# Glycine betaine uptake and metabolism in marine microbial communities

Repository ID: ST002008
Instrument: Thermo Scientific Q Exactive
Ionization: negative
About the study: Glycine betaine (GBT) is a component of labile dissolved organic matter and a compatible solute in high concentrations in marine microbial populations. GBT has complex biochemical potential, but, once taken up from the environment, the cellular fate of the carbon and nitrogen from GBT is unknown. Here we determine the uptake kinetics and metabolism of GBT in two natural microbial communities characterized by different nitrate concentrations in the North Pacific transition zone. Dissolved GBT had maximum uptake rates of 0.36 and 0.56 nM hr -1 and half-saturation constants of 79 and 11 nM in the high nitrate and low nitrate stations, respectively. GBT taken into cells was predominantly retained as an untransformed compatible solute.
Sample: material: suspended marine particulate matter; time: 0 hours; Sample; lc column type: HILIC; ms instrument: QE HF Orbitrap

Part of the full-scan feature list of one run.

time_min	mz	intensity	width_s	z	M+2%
4.27	99.0188	2.1e5	24	-	-
4.27	177.0775	1.9e5	8	-	-
4.27	100.0393	1.2e5	9	-	-
4.28	129.0911	2.0e5	27	-	-
4.28	63.9995	1.5e5	12	-	-
4.28	137.9396	1.3e5	12	-	-
4.30	87.0076	1.5e5	14	-	-
4.31	61.9984	2.6e5	10	-	-
4.31	117.0183	9.9e4	8	-	-
4.33	112.9981	1.2e5	21	-	-
4.34	210.0591	2.1e5	26	-	-
4.37	60.9778	2.5e5	23	-	-
4.39	61.0021	6.3e5	4	-	-
4.41	120.0556	6.6e5	5	-	-
4.41	209.9487	4.3e5	8	-	-
4.41	95.9790	1.3e5	5	-	-
4.44	122.9665	1.3e5	8	-	-
4.45	154.0865	1.5e5	31	-	-
4.47	74.9926	1.9e5	40	-	-
4.50	115.0390	2.2e5	43	-	-
4.52	61.0168	6.0e5	10	-	-
4.52	157.0116	1.3e5	8	-	-
4.52	194.0756	1.0e5	6	-	-
4.56	130.0401	5.5e5	8	-	-
4.58	60.9567	3.5e5	48	-	-
4.61	81.0446	6.7e5	8	-	-
4.61	105.0447	6.4e5	9	-	-
4.61	133.0510	6.1e5	8	-	-
4.61	150.0664	5.7e5	13	-	-
4.61	123.0554	5.6e5	8	-	-
4.61	110.0348	5.2e5	6	-	-
4.61	95.0240	5.1e5	8	-	-
4.61	131.0353	5.1e5	8	-	-
4.61	159.0668	5.1e5	8	-	-
4.61	171.0668	4.8e5	9	-	-
4.61	122.0349	4.5e5	7	-	-
4.61	118.0400	4.1e5	8	-	-
4.61	177.0776	4.1e5	6	-	-
4.61	162.0665	3.7e5	7	-	-
4.61	189.0777	3.2e5	9	-	-
4.61	134.0715	2.9e5	9	-	-
4.61	135.0666	2.7e5	9	-	-
4.61	200.0938	2.3e5	11	-	-
4.61	161.0825	2.3e5	6	-	-
4.61	198.0782	2.2e5	10	-	-
4.61	108.0192	2.0e5	10	-	-
4.61	227.9938	1.9e5	10	-	-
4.61	239.1061	1.5e5	14	-	-
4.63	336.3273	1.3e5	8	-	-
4.67	188.9388	1.4e5	7	-	-
4.67	227.2016	1.4e5	31	-	-
4.67	281.2487	9.2e4	16	-	-
4.70	111.0553	6.4e5	10	-	-
4.70	82.0286	6.1e5	6	-	-
4.70	110.0348	5.1e5	5	-	-
4.70	134.0350	4.4e5	5	-	-
4.70	157.0512	4.4e5	14	-	-
4.70	107.0240	3.8e5	9	-	-
4.70	99.0188	3.1e5	7	-	-
4.70	100.0393	1.2e5	17	-	-
4.70	112.9846	1.0e5	7	-	-
4.75	61.0030	3.8e5	19	-	-
4.78	76.9688	2.5e5	23	-	-
4.80	61.0050	2.9e5	8	-	-
4.80	118.0399	2.4e5	7	-	-
4.80	112.9981	1.0e5	12	-	-
4.81	81.0446	1.6e5	8	-	-
4.86	95.0240	1.5e5	23	-	-
4.86	95.9790	1.1e5	6	-	-
4.89	213.0731	1.7e5	5	-	-
4.89	129.0911	1.3e5	15	-	-
4.94	61.0359	3.4e5	36	-	-
4.94	93.0002	3.3e5	18	-	-
4.95	74.9926	1.6e5	8	-	-
5.00	122.9665	1.6e5	31	-	-
5.03	84.0079	2.5e5	80	-	-
5.03	117.0183	1.2e5	21	-	-
5.05	114.0186	1.3e5	7	-	-
5.06	227.9878	2.4e5	15	-	-
5.08	136.0506	1.8e5	9	-	-
5.08	107.0433	1.7e5	4	-	-
5.08	61.0101	1.7e5	9	-	-
5.10	90.9702	1.2e5	16	-	-
5.11	180.0897	3.4e5	15	-	-
5.13	61.0269	3.1e5	23	-	-
5.13	325.1847	9.3e4	6	-	-
5.16	68.0130	2.5e5	9	-	-
5.16	178.0805	2.4e5	28	-	-
5.16	111.0553	1.8e5	15	-	-
5.16	311.1690	1.4e5	86	-	-
5.17	80.0105	2.0e5	17	-	-
5.17	96.0080	9.2e4	9	-	-
5.21	180.0933	3.9e5	26	-	-
5.21	164.0345	2.0e5	47	-	-
5.22	159.0667	3.2e5	6	-	-
5.22	173.0824	2.1e5	6	-	-
5.22	336.3276	1.5e5	11	-	-
5.24	105.0447	5.4e5	6	-	-
5.24	121.0509	5.1e5	8	-	-
5.24	145.0510	5.0e5	4	-	-
5.24	118.0400	4.5e5	15	-	-
5.24	157.0511	4.4e5	4	-	-
5.24	130.0401	4.0e5	6	-	-
5.24	131.0353	3.3e5	3	-	-
5.24	163.0616	3.3e5	14	-	-
5.24	148.0507	3.2e5	10	-	-
5.24	136.0506	2.9e5	7	-	-
5.24	186.0781	2.8e5	7	-	-
5.24	147.0667	2.8e5	7	-	-
5.24	124.0506	2.2e5	14	-	-
5.24	239.1063	1.0e5	5	-	-
5.25	92.0242	5.3e5	6	-	-
5.25	138.0663	2.9e5	10	-	-
5.25	100.0393	1.4e5	28	-	-
5.27	239.1400	1.2e5	7	-	-
5.28	60.9735	2.2e5	8	-	-
5.28	61.0103	1.6e5	8	-	-
5.28	63.9995	1.5e5	7	-	-
5.30	180.9574	1.9e5	6	-	-
5.31	115.0390	1.2e5	16	-	-
5.34	61.0048	2.9e5	7	-	-
5.34	560.8760	9.6e4	4	-	-
5.36	261.0964	3.2e5	31	-	-
5.39	92.0242	5.9e5	4	-	-
5.39	136.0506	5.6e5	6	-	-
5.39	65.0134	5.5e5	5	-	-
5.39	123.0553	4.8e5	5	-	-
5.39	68.0130	4.6e5	6	-	-
5.39	133.0510	4.5e5	8	-	-
5.39	81.0446	3.7e5	6	-	-
5.39	82.0286	3.2e5	10	-	-
5.39	111.0553	2.4e5	10	-	-
5.39	95.0239	2.3e5	14	-	-
5.41	61.0269	3.6e5	53	-	-
5.42	134.0462	3.7e5	27	-	-
5.42	61.0359	3.4e5	16	-	-
5.42	129.0911	1.4e5	26	-	-
5.44	60.8695	5.0e5	8	-	-
5.44	165.0186	3.2e5	63	-	-
5.44	199.0363	1.5e5	17	-	-
5.45	99.0188	2.4e5	12	-	-
5.45	194.9054	2.3e5	35	-	-
5.45	92.0494	1.3e5	12	-	-
5.47	87.0076	1.3e5	14	-	-
5.50	137.9395	1.6e5	15	-	-
5.52	96.9687	1.1e5	9	-	-
5.53	61.0052	2.0e5	6	-	-
5.55	120.0557	5.6e5	10	-	-
5.55	171.0669	5.4e5	7	-	-
5.55	145.0511	4.3e5	6	-	-
5.55	133.0509	4.0e5	9	-	-
5.55	134.0351	3.7e5	9	-	-
5.55	131.0353	3.6e5	7	-	-
5.55	150.0663	2.7e5	9	-	-
5.55	175.0619	2.3e5	7	-	-
5.58	60.9474	4.5e5	12	-	-
5.58	61.0026	3.9e5	16	-	-
5.58	60.9568	2.8e5	28	-	-
5.59	123.9010	1.9e5	22	-	-
5.59	146.9651	1.6e5	26	-	-
5.62	227.9843	2.3e5	48	-	-
5.62	100.0393	1.1e5	7	-	-
5.65	95.9790	1.5e5	35	-	-
5.65	115.0390	1.4e5	18	-	-
5.65	92.0494	1.1e5	8	-	-
5.67	239.1400	1.4e5	36	-	-
5.69	61.9983	1.9e5	11	-	-
5.69	102.0549	1.4e5	15	-	-
5.72	180.9574	1.1e5	5	-	-
5.80	107.0240	1.1e5	6	-	-
5.84	172.0067	4.1e5	20	-	-
5.84	294.9037	1.1e5	7	-	-
5.86	100.0393	1.3e5	9	-	-
5.87	129.0912	1.6e5	42	-	-
5.90	154.0865	1.5e5	13	-	-
5.92	65.0133	6.0e5	5	-	-
5.92	68.0130	3.1e5	9	-	-
5.92	82.0286	2.9e5	11	-	-
5.92	110.0348	1.4e5	17	-	-
5.94	325.1845	1.1e5	8	-	-
5.97	105.0446	3.4e5	9	-	-
5.97	60.9574	2.0e5	5	-	-
5.97	92.0492	1.3e5	10	-	-
5.98	112.9981	1.2e5	10	-	-
5.98	246.9300	8.3e4	10	-	-
6.01	114.9351	6.0e5	16	-	-
6.01	118.0400	3.0e5	11	-	-
6.01	150.0664	2.8e5	10	-	-
6.01	186.0780	2.2e5	13	-	-
6.01	65.9972	1.5e5	8	-	-
6.01	115.0390	1.4e5	12	-	-
6.01	111.0188	1.4e5	22	-	-
6.03	91.0290	6.4e5	14	-	-
6.03	145.0510	4.9e5	7	-	-
6.03	121.0509	4.8e5	6	-	-
6.03	120.0556	4.2e5	15	-	-
6.03	130.0401	4.0e5	7	-	-
6.03	131.0353	4.0e5	8	-	-
6.03	171.0669	3.5e5	10	-	-
6.03	133.0510	3.3e5	11	-	-
6.03	163.0616	3.1e5	6	-	-
6.03	157.0511	2.2e5	13	-	-
6.03	162.0666	2.1e5	9	-	-
6.03	147.0667	2.0e5	7	-	-
6.03	152.0014	1.8e5	24	-	-
6.03	61.0368	1.6e5	18	-	-
6.03	72.0079	1.5e5	6	-	-
6.03	137.9396	1.4e5	35	-	-
6.03	146.9651	1.3e5	17	-	-
6.03	135.0657	9.3e4	15	-	-
6.04	60.9567	2.9e5	14	-	-
6.07	89.0232	3.9e5	55	-	-
6.07	80.9156	1.1e5	6	-	-
6.11	61.0027	4.3e5	10	-	-
6.11	61.0358	3.0e5	31	-	-
6.11	136.0506	2.2e5	16	-	-
6.11	227.2015	1.8e5	19	-	-
6.11	325.1843	1.1e5	7	-	-
6.12	188.9388	2.1e5	106	-	-
6.12	193.0501	1.9e5	125	-	-
6.15	61.9983	1.7e5	12	-	-
6.17	61.0270	2.9e5	4	-	-
6.17	146.0237	8.9e4	8	-	-
6.20	293.1761	3.7e5	56	-	-
6.21	88.0028	8.3e4	6	-	-
6.24	95.9790	1.6e5	28	-	-
6.24	60.9769	1.5e5	10	-	-
6.24	154.0865	1.3e5	26	-	-
6.26	72.0079	1.3e5	8	-	-
6.27	65.0133	5.2e5	7	-	-
6.27	145.0510	4.2e5	6	-	-
6.27	114.0185	1.3e5	17	-	-
6.27	180.9575	1.2e5	5	-	-
6.27	336.3276	9.1e4	10	-	-
6.27	112.9845	8.4e4	8	-	-
6.30	76.9688	2.7e5	103	-	-
6.35	61.0267	3.4e5	18	-	-
6.35	60.9573	2.3e5	8	-	-
6.36	61.0039	3.2e5	8	-	-
6.36	137.9396	1.4e5	13	-	-
6.38	114.9351	5.8e5	11	-	-
6.38	227.9791	2.1e5	26	-	-
6.38	95.9790	1.1e5	8	-	-
6.40	227.2014	1.5e5	14	-	-
6.40	60.9728	1.5e5	7	-	-
6.41	61.0044	2.2e5	30	-	-
6.41	560.8764	1.1e5	6	-	-
6.41	146.0238	8.9e4	6	-	-
6.44	237.1243	5.1e5	172	-	-
6.44	61.0107	1.8e5	6	-	-
6.46	60.9567	3.3e5	27	-	-
6.46	61.0093	1.4e5	7	-	-
6.46	100.0393	8.8e4	11	-	-
6.49	131.0353	1.1e5	11	-	-
6.50	65.9972	2.6e5	6	-	-
6.52	138.0663	2.0e5	22	-	-
6.52	107.0433	1.6e5	10	-	-
6.52	74.0235	1.1e5	5	-	-
6.53	111.0553	2.7e5	23	-	-
6.55	114.9351	6.2e5	5	-	-
6.55	227.9794	2.0e5	10	-	-
6.57	123.9010	1.7e5	26	-	-
6.58	60.9786	2.5e5	26	-	-
6.58	61.0056	1.7e5	16	-	-
6.58	60.9738	1.6e5	18	-	-
6.58	117.0183	8.9e4	7	-	-
6.60	61.0045	2.3e5	6	-	-
6.61	61.0272	3.5e5	15	-	-
6.61	227.2015	1.7e5	17	-	-
6.61	129.0911	1.6e5	88	-	-
6.63	114.9351	5.9e5	13	-	-
6.63	180.9574	1.9e5	13	-	-
6.64	238.1278	1.0e5	9	-	-
6.66	82.0286	4.4e5	6	-	-
6.66	121.0507	3.6e5	6	-	-
6.66	99.0188	2.8e5	6	-	-
6.66	141.0005	1.4e5	29	-	-
6.66	297.1533	7.1e4	6	-	-
6.67	120.0556	6.4e5	4	-	-
6.67	92.0242	6.2e5	8	-	-
6.67	68.0130	4.9e5	11	-	-
6.67	105.0447	4.6e5	4	-	-
6.67	148.0507	4.1e5	5	-	-
6.67	163.0617	3.9e5	8	-	-
6.67	147.0666	3.8e5	9	-	-
6.67	136.0506	3.7e5	10	-	-
6.67	186.0779	3.6e5	9	-	-
6.67	123.0554	3.6e5	8	-	-
6.67	131.0354	3.5e5	4	-	-
6.67	65.9972	3.5e5	7	-	-
6.67	81.0446	2.8e5	22	-	-
6.67	95.0239	2.8e5	6	-	-
6.67	110.0348	2.7e5	12	-	-
6.67	118.0400	2.6e5	5	-	-
6.67	96.0556	2.3e5	17	-	-
6.67	97.0396	2.1e5	10	-	-
6.67	107.0240	2.0e5	11	-	-
6.67	122.0349	2.0e5	19	-	-
6.67	114.0185	1.8e5	49	-	-
6.67	189.0774	1.5e5	9	-	-
6.67	162.0665	1.4e5	11	-	-
6.69	239.1400	1.6e5	62	-	-
6.71	311.1690	1.4e5	24	-	-
6.72	61.0042	2.1e5	6	-	-
6.74	137.9396	1.6e5	22	-	-
6.75	121.0508	4.8e5	6	-	-
6.75	133.0509	4.7e5	5	-	-
6.75	107.0433	4.0e5	9	-	-
6.75	171.0667	3.8e5	10	-	-
6.75	159.0668	3.7e5	9	-	-
6.75	157.0512	3.2e5	9	-	-
6.75	124.0506	3.1e5	6	-	-
6.75	61.0273	2.6e5	8	-	-
6.75	210.0591	2.2e5	129	-	-
6.75	194.9054	1.9e5	54	-	-
6.75	167.0569	9.8e4	6	-	-
6.80	154.0866	1.7e5	33	-	-
6.80	115.0390	1.1e5	21	-	-
6.82	191.0193	1.9e5	26	-	-
6.88	126.9970	5.6e5	13	-	-
6.88	60.9785	2.1e5	16	-	-
6.88	144.9568	1.3e5	10	-	-
6.88	146.9651	1.2e5	14	-	-
6.90	114.9351	4.9e5	7	-	-
6.93	118.0400	1.2e5	6	-	-
6.96	114.9351	4.7e5	5	-	-
6.97	61.0032	2.7e5	7	-	-
7.01	146.9725	1.6e5	30	-	-
7.01	138.0663	1.5e5	17	-	-
7.01	111.0189	1.0e5	9	-	-
7.02	252.9377	1.2e5	20	-	-
7.06	65.0133	6.7e5	4	-	-
7.06	92.0242	6.2e5	4	-	-
7.06	60.8696	6.2e5	26	-	-
7.06	61.0165	5.7e5	10	-	-
7.06	148.0507	4.8e5	4	-	-
7.06	163.0616	3.9e5	4	-	-
7.06	136.0506	3.8e5	6	-	-
7.06	157.0511	3.8e5	8	-	-
7.06	120.0556	3.7e5	13	-	-
7.06	130.0400	3.4e5	14	-	-
7.06	95.0239	3.3e5	4	-	-
7.06	131.0354	3.2e5	4	-	-
7.06	147.0667	3.1e5	6	-	-
7.06	110.0348	3.0e5	8	-	-
7.06	107.0239	2.7e5	5	-	-
7.06	186.0779	2.5e5	4	-	-
7.06	175.0620	2.3e5	4	-	-
7.06	180.9574	1.8e5	26	-	-
7.06	108.0556	1.6e5	10	-	-
7.06	177.0775	1.5e5	6	-	-
7.07	61.0173	3.6e5	24	-	-
7.09	79.9561	1.3e5	25	-	-
7.09	209.9686	1.2e5	18	-	-
7.09	560.8757	7.2e4	9	-	-
7.10	129.0183	1.4e5	13	-	-
7.10	112.9845	7.9e4	8	-	-
7.12	106.9797	9.7e4	12	-	-
7.13	272.9724	1.4e5	14	-	-
7.13	204.9632	8.7e4	7	-	-
7.15	114.9351	5.3e5	9	-	-
7.15	61.0040	2.4e5	16	-	-
7.16	103.9978	8.4e4	6	-	-
7.18	145.0510	4.7e5	14	-	-
7.18	163.0617	4.0e5	4	-	-
7.18	150.0664	3.0e5	5	-	-
7.18	133.0510	2.3e5	13	-	-
7.18	111.0188	1.6e5	7	-	-
7.18	125.0346	1.5e5	8	-	-
7.18	173.0824	1.1e5	5	-	-
7.18	96.0080	1.0e5	10	-	-
7.21	311.1691	1.1e5	21	-	-
7.21	140.9646	9.7e4	10	-	-
7.23	164.0345	2.1e5	15	-	-
7.23	112.9981	1.3e5	24	-	-
7.24	186.9652	1.1e5	11	-	-
7.26	91.0290	4.5e5	13	-	-
7.26	107.0240	1.4e5	8	-	-
7.27	60.9736	1.2e5	8	-	-
7.27	227.2016	1.1e5	8	-	-
7.27	122.9665	1.0e5	8	-	-
7.29	227.9787	1.8e5	17	-	-
7.29	208.0613	8.8e4	6	-	-
7.31	159.0668	1.8e5	11	-	-
7.31	186.0780	1.5e5	10	-	-
7.31	162.0665	1.3e5	9	-	-
7.31	138.0663	1.2e5	7	-	-
7.32	60.9572	2.3e5	7	-	-
7.32	163.8957	9.9e4	4	-	-
7.35	74.0235	1.3e5	7	-	-
7.37	114.9351	5.0e5	14	-	-
7.37	171.8470	1.2e5	8	-	-
7.37	304.6804	9.8e4	8	-	-
7.40	61.0046	2.4e5	6	-	-
7.40	227.9781	1.7e5	7	-	-
7.40	102.0549	8.2e4	7	-	-
7.43	61.0174	4.4e5	11	-	-
7.43	307.6775	2.2e5	53	-	-
7.46	178.8478	1.5e5	5	-	-
7.48	286.7312	1.1e5	7	-	-
